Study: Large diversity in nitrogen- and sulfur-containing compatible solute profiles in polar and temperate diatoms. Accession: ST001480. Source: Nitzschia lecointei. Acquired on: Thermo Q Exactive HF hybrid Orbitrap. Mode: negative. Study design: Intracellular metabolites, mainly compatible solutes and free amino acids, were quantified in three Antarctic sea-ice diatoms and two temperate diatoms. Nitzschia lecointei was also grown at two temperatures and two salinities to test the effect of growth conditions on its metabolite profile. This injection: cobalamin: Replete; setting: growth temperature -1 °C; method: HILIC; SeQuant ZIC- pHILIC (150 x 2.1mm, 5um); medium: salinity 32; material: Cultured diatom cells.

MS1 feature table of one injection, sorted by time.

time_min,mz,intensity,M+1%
16.52,140.046,1.0e5,-
16.52,123.019,9.6e4,-
16.52,152.917,9.5e4,-
16.53,166.054,1.5e5,-
16.56,60.967,5.2e5,-
16.56,61.017,2.6e5,-
16.63,84.008,1.4e5,-
16.64,87.019,1.1e5,-
16.64,138.019,8.8e4,-
16.66,131.035,6.3e5,-
16.66,123.055,4.8e5,-
16.66,107.024,3.9e5,-
16.66,99.019,2.9e5,-
16.66,93.008,1.8e5,-
16.66,225.004,1.5e5,-
16.66,73.028,1.0e5,-
16.67,118.040,5.0e5,-
16.67,164.046,1.7e5,-
16.67,72.008,1.7e5,-
16.67,135.055,1.3e5,-
16.67,201.078,1.2e5,-
16.67,185.083,1.2e5,-
16.69,61.027,3.0e5,-
16.69,133.059,1.3e5,-
16.69,156.056,1.1e5,-
16.70,60.957,2.4e5,-
16.70,337.906,2.2e5,-
16.70,114.935,1.3e5,-
16.72,61.036,3.4e5,-
16.72,214.933,9.8e4,-
16.74,61.009,1.4e5,-
16.74,98.955,1.3e5,-
16.74,113.023,1.2e5,-
16.75,143.107,1.3e5,-
16.78,157.015,5.5e5,-
16.80,82.029,6.6e5,-
16.80,111.055,3.4e5,-
16.80,61.003,2.3e5,-
16.80,108.056,1.6e5,-
16.80,100.039,1.5e5,-
16.80,98.035,1.2e5,-
16.80,165.077,1.1e5,-
16.81,188.954,1.6e5,-
16.83,115.075,1.6e5,-
16.86,249.970,1.4e5,-
16.86,73.028,1.1e5,-
16.86,192.972,9.5e4,-
16.86,152.917,9.1e4,-
16.88,89.013,1.1e5,-
16.94,213.074,2.3e5,-
16.94,283.265,1.9e5,-
16.94,123.901,1.2e5,-
16.94,148.952,8.4e4,-
16.95,180.958,2.5e5,-
16.95,67.029,2.0e5,-
16.95,165.077,1.5e5,-
16.97,110.043,1.4e5,-
16.99,135.944,3.1e5,-
16.99,191.975,1.1e5,-
16.99,198.956,1.1e5,-
16.99,165.040,9.5e4,-
17.00,90.009,5.6e5,-
17.00,172.062,3.2e5,-
17.00,228.089,2.5e5,-
17.00,201.078,2.4e5,-
17.00,203.094,1.8e5,-
17.00,123.019,1.7e5,-
17.00,256.947,8.7e4,-
17.02,61.017,6.2e5,-
17.02,171.067,5.3e5,-
17.02,152.046,2.1e5,-
17.02,193.073,1.2e5,-
17.02,280.906,1.1e5,-
17.03,84.008,1.6e5,-
17.03,117.019,1.1e5,-
17.05,65.997,5.1e5,-
17.05,95.024,4.9e5,-
17.05,186.078,4.5e5,-
17.05,110.035,4.0e5,-
17.05,76.003,2.1e5,-
17.05,139.050,1.7e5,-
17.05,107.037,1.5e5,-
17.05,110.024,1.3e5,-
17.06,92.024,7.0e5,-
17.06,159.067,5.9e5,-
17.06,107.043,5.3e5,-
17.06,177.078,3.8e5,-
17.06,187.062,3.8e5,-
17.06,144.056,3.7e5,-
17.06,121.040,3.4e5,-
17.06,161.045,3.3e5,-
17.06,202.073,3.2e5,-
17.06,173.046,3.1e5,-
17.06,146.035,2.9e5,-
17.06,149.046,2.9e5,-
17.06,198.078,2.7e5,-
17.06,133.040,2.7e5,-
17.06,166.061,2.3e5,-
17.06,137.035,2.0e5,-
17.06,183.067,1.7e5,-
17.08,71.013,2.6e5,-
17.08,115.039,1.4e5,-
17.08,112.998,1.3e5,-
17.10,171.012,1.5e5,-
17.11,192.972,1.0e5,-
17.13,141.001,1.3e5,-
17.14,191.975,1.1e5,-
17.16,249.970,1.4e5,-
17.17,174.974,1.0e5,-
17.19,60.869,6.5e5,-
17.19,61.027,3.1e5,-
17.21,65.013,7.0e5,-
17.21,66.009,3.8e5,-
17.21,108.019,2.7e5,-
17.21,100.039,1.2e5,-
17.22,110.043,1.7e5,-
17.22,94.029,1.5e5,-
17.22,84.019,1.4e5,-
17.24,60.967,5.1e5,-
17.25,156.942,2.3e5,-
17.25,114.935,1.3e5,-
17.27,173.083,2.5e5,-
17.27,216.089,2.3e5,-
17.27,149.046,2.3e5,-
17.27,116.024,2.3e5,-
17.27,135.055,2.2e5,-
17.27,146.071,2.2e5,-
17.27,158.046,1.6e5,-
17.27,164.046,1.4e5,-
17.27,127.050,1.0e5,-
17.28,61.115,6.7e5,-
17.28,159.067,4.0e5,-
17.28,210.078,1.2e5,-
17.30,136.051,6.3e5,-
17.30,173.046,1.8e5,-
17.30,166.061,1.2e5,-
17.31,123.019,1.4e5,-
17.35,214.081,2.0e5,-
17.35,166.054,1.5e5,-
17.36,60.869,6.9e5,-
17.36,194.930,1.3e5,-
17.36,191.093,8.6e4,-
17.38,171.012,1.4e5,-
17.39,227.476,1.7e5,-
17.39,137.940,1.2e5,-
17.42,110.043,9.8e4,-
17.44,101.060,9.9e4,-
17.46,60.957,3.4e5,-
17.46,113.023,1.3e5,-
17.46,115.039,1.2e5,-
17.47,61.027,2.8e5,-
17.47,61.017,2.0e5,-
17.47,95.979,1.3e5,-
17.49,60.869,6.3e5,-
17.49,90.009,3.3e5,-
17.49,89.013,1.7e5,-
17.49,61.010,1.4e5,-
17.49,158.046,1.3e5,-
17.49,72.008,9.2e4,-
17.50,141.001,1.5e5,-
17.50,148.952,9.2e4,-
17.53,61.004,2.5e5,-
17.53,176.932,1.7e5,-
17.55,123.019,1.6e5,-
17.55,141.018,1.2e5,-
17.57,138.066,2.9e5,-
17.57,135.055,9.8e4,-
17.58,122.035,6.9e5,-
17.58,69.008,3.4e5,-
17.58,67.029,2.8e5,-
17.58,116.024,2.6e5,-
17.58,76.003,2.3e5,-
17.58,119.024,1.9e5,-
17.58,134.071,1.4e5,-
17.58,94.029,1.4e5,-
17.58,216.089,1.3e5,-
17.58,108.056,1.2e5,-
17.58,138.030,1.1e5,-
17.58,174.067,9.4e4,-
17.58,99.008,7.2e4,-
17.60,60.869,6.4e5,-
17.61,127.050,1.2e5,-
17.63,111.019,2.3e5,-
17.63,140.046,1.7e5,-
17.63,113.035,1.7e5,-
17.63,166.061,1.6e5,-
17.64,228.089,1.4e5,-
17.64,104.024,9.8e4,-
17.66,249.970,1.3e5,-
17.67,238.949,2.2e5,-
17.67,152.046,1.7e5,-
17.67,113.023,1.2e5,-
17.69,61.017,5.6e5,-
17.69,206.952,2.8e5,-
17.69,246.930,1.3e5,-
17.69,165.077,1.1e5,-
17.69,214.934,1.0e5,-
17.71,61.005,2.2e5,-
17.71,194.930,9.7e4,-
17.71,114.055,7.6e4,-
17.72,213.074,2.0e5,-
17.74,61.027,3.1e5,-
17.75,60.979,3.1e5,-
17.77,132.983,5.8e5,-
17.80,227.472,2.1e5,-
17.82,166.054,1.3e5,-
17.83,61.004,5.1e5,-
17.83,337.907,1.7e5,-
17.83,88.003,1.1e5,-
17.83,138.019,1.1e5,-
17.85,60.869,6.3e5,-
17.85,61.027,3.0e5,-
17.91,94.004,1.3e5,-
17.91,206.163,9.6e4,-
17.93,82.029,6.8e5,-
17.93,130.040,6.8e5,-
17.93,95.024,6.3e5,-
17.93,82.040,6.3e5,-
17.93,150.066,6.2e5,-
17.93,123.055,5.9e5,-
17.93,66.009,5.8e5,-
17.93,157.051,5.8e5,-
17.93,107.024,5.6e5,-
17.93,90.009,5.5e5,-
17.93,124.051,5.3e5,-
17.93,110.035,5.2e5,-
17.93,175.062,5.2e5,-
17.93,133.051,5.0e5,-
17.93,108.019,4.5e5,-
17.93,125.035,4.3e5,-
17.93,177.078,4.2e5,-
17.93,93.008,3.9e5,-
17.93,121.040,3.9e5,-
17.93,162.067,3.9e5,-
17.93,202.073,3.2e5,-
17.93,173.083,3.1e5,-
17.93,149.046,3.1e5,-
17.93,190.073,3.0e5,-
17.93,138.066,3.0e5,-
17.93,119.024,2.7e5,-
17.93,173.046,2.6e5,-
17.93,146.035,2.5e5,-
17.93,116.024,2.4e5,-
17.93,96.056,2.4e5,-
17.93,152.046,2.3e5,-
17.93,135.055,2.3e5,-
17.93,214.081,2.2e5,-
17.93,161.082,2.0e5,-
17.93,164.046,2.0e5,-
17.93,108.056,1.9e5,-
17.93,100.039,1.6e5,-
17.93,174.067,1.6e5,-
17.93,204.089,1.5e5,-
17.93,123.019,1.5e5,-
17.93,142.040,1.5e5,-
17.93,120.019,1.4e5,-
17.93,179.057,1.4e5,-
17.93,165.077,1.4e5,-
17.93,133.059,1.3e5,-
17.93,140.046,1.3e5,-
17.93,200.057,1.2e5,-
17.93,162.078,1.0e5,-
17.93,98.035,9.5e4,-
17.94,98.955,1.1e5,-
17.94,101.060,8.9e4,-
17.96,69.008,2.7e5,-
17.96,166.061,1.7e5,-
17.96,139.050,1.5e5,-
17.96,191.094,1.3e5,-
17.97,60.974,1.6e5,-
17.99,60.967,6.9e5,-
18.00,144.056,3.0e5,-
18.00,210.078,1.7e5,-
18.00,115.039,1.3e5,-
18.00,164.082,1.1e5,-
18.02,108.039,8.9e4,-
18.04,215.074,2.6e5,-
18.04,227.474,2.2e5,-
18.04,61.004,1.9e5,-
18.04,89.023,1.2e5,-
18.04,192.972,1.1e5,-
18.05,61.998,1.8e5,-
18.05,89.013,1.7e5,-
18.05,122.024,9.6e4,-
18.07,72.008,1.5e5,-
18.08,145.097,4.0e5,-
18.08,213.074,2.5e5,-
18.10,337.906,1.3e5,-
18.10,84.008,1.1e5,-
18.13,61.017,2.5e5,-
18.13,76.003,1.2e5,-
18.14,146.024,9.9e4,-
18.16,85.028,1.3e5,-
18.18,141.001,1.3e5,-
18.18,150.030,1.3e5,-
18.18,112.039,1.0e5,-
18.19,137.940,1.1e5,-
18.21,114.019,3.0e5,-
18.21,135.055,1.8e5,-
18.22,88.003,1.4e5,-
18.24,178.062,1.3e5,-
18.24,117.018,1.3e5,-
18.25,172.976,3.1e5,-
18.25,61.027,3.0e5,-
18.25,337.907,1.3e5,-
18.27,216.089,2.2e5,-
18.27,152.046,1.9e5,-
18.27,110.043,1.6e5,-
18.27,201.078,1.5e5,-
18.27,72.008,1.3e5,-
18.27,164.082,1.2e5,-
18.27,256.947,9.5e4,-
18.30,61.003,2.9e5,-
18.30,60.980,2.5e5,-
18.30,166.062,1.9e5,-
18.30,61.006,1.5e5,-
18.30,110.024,1.2e5,-
18.32,238.949,1.6e5,-
18.32,114.935,1.2e5,-
18.32,112.998,1.1e5,-
18.33,191.975,1.1e5,-
18.35,227.470,2.0e5,-
18.35,115.075,1.3e5,-
18.35,61.008,1.2e5,-
18.35,105.935,1.2e5,-
18.35,104.024,1.0e5,-
18.36,61.027,3.4e5,-
18.36,115.039,1.4e5,-
18.38,118.040,6.5e5,-
18.38,186.078,3.4e5,-
18.38,187.062,3.1e5,-
18.38,100.984,2.4e5,-
18.38,87.019,1.7e5,-
18.38,89.013,1.7e5,-
18.38,272.925,1.4e5,-
18.38,179.057,1.4e5,-
18.39,159.067,4.5e5,-
18.39,160.051,2.8e5,-
18.39,198.078,2.6e5,-
18.39,94.029,1.4e5,-
18.41,60.869,6.9e5,-
18.41,249.970,1.0e5,-
18.41,100.039,9.9e4,-
18.43,61.010,1.4e5,-
18.43,91.021,1.4e5,-
18.43,176.932,1.2e5,-
18.46,60.980,2.0e5,-
18.46,115.003,8.8e4,-
18.47,61.004,2.3e5,-
18.50,157.051,6.0e5,-
18.50,171.067,5.8e5,-
18.50,90.009,4.7e5,-
18.50,160.051,2.9e5,-
18.50,166.061,2.0e5,-
18.50,187.062,1.7e5,-
18.52,227.472,2.1e5,-
18.55,60.957,2.6e5,-
18.55,61.009,1.6e5,-
18.55,121.028,1.4e5,-
18.57,61.017,4.6e5,-
18.57,118.941,1.2e5,-
18.57,113.023,1.0e5,-
18.58,188.954,1.8e5,-
18.61,112.998,1.4e5,-
18.63,82.040,6.6e5,-
18.63,110.035,6.5e5,-
18.63,120.056,6.5e5,-
18.63,159.067,6.2e5,-
18.63,107.024,6.0e5,-
18.63,108.019,5.3e5,-
18.63,157.051,5.2e5,-
18.63,124.051,4.7e5,-
18.63,111.055,4.6e5,-
18.63,90.009,4.6e5,-
18.63,125.035,4.4e5,-
18.63,111.019,4.0e5,-
18.63,121.040,4.0e5,-
18.63,97.040,3.7e5,-
18.63,177.078,3.5e5,-
18.63,147.067,3.5e5,-
18.63,116.024,3.2e5,-
18.63,187.062,3.2e5,-
18.63,67.029,3.1e5,-
18.63,152.046,2.8e5,-
18.63,172.062,2.8e5,-
18.63,202.073,2.4e5,-
18.63,119.024,2.4e5,-
18.63,166.061,2.0e5,-
18.63,134.071,2.0e5,-
18.63,164.046,1.9e5,-
18.63,140.046,1.9e5,-
18.63,135.055,1.7e5,-
18.63,108.056,1.5e5,-
18.63,112.039,1.4e5,-
18.63,138.019,1.3e5,-
18.63,100.039,1.3e5,-
18.63,256.947,9.6e4,-
18.64,138.030,1.7e5,-
18.67,123.019,1.4e5,-
18.67,115.039,1.3e5,-
